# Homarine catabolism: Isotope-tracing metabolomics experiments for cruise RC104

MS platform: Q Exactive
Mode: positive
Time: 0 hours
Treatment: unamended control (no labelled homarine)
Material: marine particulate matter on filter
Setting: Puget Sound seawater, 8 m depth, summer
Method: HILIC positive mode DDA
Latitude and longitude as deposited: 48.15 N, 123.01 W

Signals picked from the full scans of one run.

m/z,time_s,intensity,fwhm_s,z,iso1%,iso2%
91.0295,1143,2.0e4,82,-,-,-
183.0348,1143,1.4e4,7,-,-,-
123.3942,1143,1.3e4,25,-,-,-
286.9852,1143,8.6e3,20,-,-,-
289.9580,1143,7.9e3,73,-,-,-
158.9860,1143,7.3e3,12,-,-,-
74.0330,1143,6.6e3,14,-,-,-
142.9962,1143,6.6e3,32,-,-,-
123.0655,1145,9.8e3,142,-,-,-
495.8828,1145,7.6e3,18,-,-,-
199.1691,1146,9.8e3,32,-,-,-
226.1800,1146,8.4e3,7,-,-,-
283.9537,1146,7.5e3,11,-,-,-
162.1276,1147,8.1e3,12,-,-,-
280.9985,1147,7.6e3,25,-,-,-
203.9554,1147,7.5e3,31,-,-,-
156.9825,1149,2.6e4,8,-,-,-
123.0150,1149,9.6e3,128,-,-,-
253.9520,1149,9.3e3,158,-,-,-
222.1122,1149,6.5e3,37,-,-,-
144.0309,1150,9.9e3,17,-,-,-
175.9898,1150,8.9e3,13,-,-,-
226.1587,1150,8.4e3,11,-,-,-
243.2065,1150,7.2e3,17,-,-,-
122.9695,1150,6.7e3,11,-,-,-
663.8606,1152,1.0e4,56,-,-,-
75.0941,1152,1.0e4,20,-,-,-
123.0661,1152,6.6e3,10,-,-,-
649.8811,1153,9.3e3,34,-,-,-
88.0887,1153,8.2e3,21,-,-,-
198.0093,1155,3.5e4,14,-,-,-
497.9179,1155,1.1e4,13,-,-,-
118.1227,1155,8.5e3,28,-,-,-
374.9618,1155,7.5e3,17,-,-,-
100.0508,1155,7.1e3,18,-,-,-
167.0613,1156,1.4e4,28,-,-,-
123.3941,1156,1.3e4,21,-,-,-
669.8651,1156,8.2e3,15,-,-,-
295.9774,1156,7.6e3,16,-,-,-
112.0508,1157,8.1e3,45,-,-,-
268.9768,1159,6.7e3,39,-,-,-
229.1989,1160,7.3e3,9,-,-,-
195.0878,1160,6.8e3,10,-,-,-
253.9610,1160,6.6e3,9,-,-,-
74.0328,1161,1.2e4,21,-,-,-
96.0529,1161,9.3e3,60,-,-,-
150.0266,1161,6.9e3,32,-,-,-
191.9570,1161,6.9e3,17,-,-,-
544.9374,1163,7.6e3,27,-,-,-
163.0752,1163,7.4e3,29,-,-,-
95.0859,1164,1.1e4,167,-,-,-
289.9580,1164,8.2e3,18,-,-,-
294.9784,1164,7.9e3,24,-,-,-
199.9959,1164,6.6e3,11,-,-,-
329.9638,1166,9.5e3,114,-,-,-
172.1159,1166,7.5e3,15,-,-,-
142.0479,1167,1.5e4,15,-,-,-
130.0975,1167,1.1e4,46,-,-,-
256.9754,1167,9.7e3,24,-,-,-
119.0397,1168,3.8e4,88,-,-,-
223.0962,1168,1.6e4,130,-,-,-
103.0869,1168,9.7e3,44,-,-,-
115.0602,1168,8.3e3,11,-,-,-
162.1276,1168,8.3e3,13,-,-,-
199.1691,1168,7.4e3,15,-,-,-
109.0763,1168,7.3e3,29,-,-,-
375.1156,1170,7.4e3,17,-,-,-
285.9882,1170,7.4e3,13,-,-,-
426.9476,1170,7.2e3,33,-,-,-
362.9268,1170,6.9e3,16,-,-,-
200.0445,1170,6.6e3,36,-,-,-
127.0978,1171,1.5e4,31,-,-,-
88.0883,1171,9.1e3,28,-,-,-
101.0794,1171,8.4e3,20,-,-,-
241.9985,1171,7.5e3,25,-,-,-
415.9810,1173,1.1e4,140,-,-,-
242.9955,1174,7.7e3,46,-,-,-
112.0872,1176,9.2e3,61,-,-,-
324.2165,1176,7.8e3,29,-,-,-
409.9837,1176,7.8e3,29,-,-,-
499.9508,1176,7.7e3,15,-,-,-
223.0500,1177,8.9e3,87,-,-,-
117.1023,1177,8.5e3,37,-,-,-
88.0886,1177,8.2e3,39,-,-,-
74.5312,1177,7.7e3,17,-,-,-
354.9773,1177,7.3e3,19,-,-,-
198.0091,1178,3.8e4,28,-,-,-
240.9854,1178,1.2e4,306,-,-,-
244.9343,1178,8.6e3,89,-,-,-
229.1989,1178,8.0e3,13,-,-,-
163.5244,1178,7.4e3,46,-,-,-
158.9860,1178,7.0e3,10,-,-,-
142.0479,1180,1.9e4,15,-,-,-
153.0505,1180,8.9e3,63,-,-,-
216.0051,1180,7.7e3,25,-,-,-
232.1131,1180,7.2e3,17,-,-,-
178.9626,1181,7.8e3,49,-,-,-
648.8842,1181,7.5e3,21,-,-,-
253.9521,1183,8.1e3,26,-,-,-
245.0197,1183,7.5e3,39,-,-,-
109.0763,1183,7.2e3,26,-,-,-
319.1146,1184,9.4e3,36,-,-,-
315.0032,1184,9.0e3,36,-,-,-
198.0092,1185,3.9e4,19,-,-,-
123.0552,1185,1.0e4,60,-,-,-
274.2736,1185,8.8e3,48,-,-,-
117.0660,1185,8.0e3,79,-,-,-
669.8654,1185,7.5e3,18,-,-,-
384.4024,1187,7.7e3,33,-,-,-
300.9651,1187,7.6e3,34,-,-,-
109.1014,1188,1.0e4,30,-,-,-
163.0752,1188,7.8e3,18,-,-,-
151.1309,1188,7.5e3,14,-,-,-
137.0559,1189,8.8e3,43,-,-,-
172.1160,1189,7.4e3,19,-,-,-
181.9942,1191,1.1e4,31,-,-,-
165.0508,1191,1.0e4,60,-,-,-
123.0553,1191,1.0e4,28,-,-,-
167.0126,1191,8.1e3,41,-,-,-
159.9746,1191,7.1e3,13,-,-,-
178.1225,1192,9.8e3,86,-,-,-
101.0349,1192,9.7e3,143,-,-,-
184.0317,1192,8.3e3,18,-,-,-
162.9289,1195,1.3e4,19,-,-,-
123.3942,1195,1.2e4,32,-,-,-
102.0133,1195,8.1e3,65,-,-,-
229.1989,1195,7.9e3,8,-,-,-
523.8952,1196,1.7e4,287,-,-,-
96.0448,1196,1.0e4,39,-,-,-
234.1850,1196,9.6e3,61,-,-,-
203.0065,1196,9.1e3,29,-,-,-
500.9475,1196,8.2e3,16,-,-,-
180.9974,1196,7.7e3,75,-,-,-
167.0613,1196,7.7e3,15,-,-,-
199.9959,1196,7.5e3,25,-,-,-
199.1885,1196,7.5e3,11,-,-,-
165.0639,1198,4.1e4,34,-,-,-
75.0941,1198,8.4e3,63,-,-,-
259.0080,1198,8.4e3,55,-,-,-
268.9769,1198,7.8e3,52,-,-,-
98.9887,1198,7.0e3,26,-,-,-
142.0477,1199,1.6e4,10,-,-,-
345.9154,1199,9.4e3,71,-,-,-
226.0531,1199,8.5e3,14,-,-,-
665.8582,1199,6.6e3,12,-,-,-
269.9737,1200,1.0e4,66,-,-,-
353.9807,1200,7.6e3,17,-,-,-
191.9570,1200,6.7e3,41,-,-,-
198.0092,1202,4.0e4,11,-,-,-
119.0397,1202,3.8e4,47,-,-,-
340.2671,1202,2.3e4,293,-,-,-
434.9291,1202,9.6e3,142,-,-,-
226.1588,1202,7.4e3,27,-,-,-
97.0400,1203,8.7e3,141,-,-,-
213.2814,1203,7.5e3,14,-,-,-
123.3940,1205,1.1e4,11,-,-,-
151.1310,1205,8.3e3,13,-,-,-
142.1226,1205,7.7e3,38,-,-,-
142.0479,1206,1.7e4,15,-,-,-
103.5516,1206,9.0e3,17,-,-,-
172.9583,1206,8.1e3,11,-,-,-
192.9538,1206,7.5e3,24,-,-,-
544.9372,1206,7.5e3,23,-,-,-
152.1280,1207,8.1e3,33,-,-,-
370.9904,1207,7.3e3,6,-,-,-
125.1074,1209,9.2e3,34,-,-,-
229.1989,1209,7.8e3,36,-,-,-
156.9825,1210,2.4e4,23,-,-,-
254.9654,1210,1.0e4,145,-,-,-
156.0766,1210,7.3e3,49,-,-,-
226.1800,1210,7.1e3,7,-,-,-
162.1276,1211,7.0e3,28,-,-,-
495.8828,1211,6.6e3,16,-,-,-
81.5211,1213,8.9e3,40,-,-,-
290.2688,1214,9.6e3,13,-,-,-
543.9408,1214,8.8e3,87,-,-,-
159.9747,1214,8.6e3,13,-,-,-
105.0742,1214,8.1e3,73,-,-,-
124.0968,1214,7.2e3,21,-,-,-
241.0098,1214,7.0e3,14,-,-,-
144.0309,1216,1.1e4,114,-,-,-
499.9512,1216,8.2e3,19,-,-,-
73.5323,1217,4.1e4,136,-,-,-
198.0091,1217,3.2e4,16,-,-,-
74.0329,1217,9.1e3,23,-,-,-
202.9969,1217,6.8e3,15,-,-,-
212.9857,1218,2.6e4,66,-,-,-
273.2533,1218,1.7e4,49,-,-,-
223.0208,1218,1.5e4,35,-,-,-
525.8929,1218,9.5e3,60,-,-,-
142.9962,1218,8.5e3,27,-,-,-
359.1382,1218,7.3e3,19,-,-,-
289.9840,1218,7.1e3,14,-,-,-
558.9172,1219,9.1e3,111,-,-,-
117.1024,1219,7.6e3,8,-,-,-
178.1225,1219,6.7e3,8,-,-,-
117.1388,1219,6.6e3,8,-,-,-
149.0596,1219,6.6e3,15,-,-,-
178.0824,1221,8.4e3,9,-,-,-
384.4025,1221,7.3e3,11,-,-,-
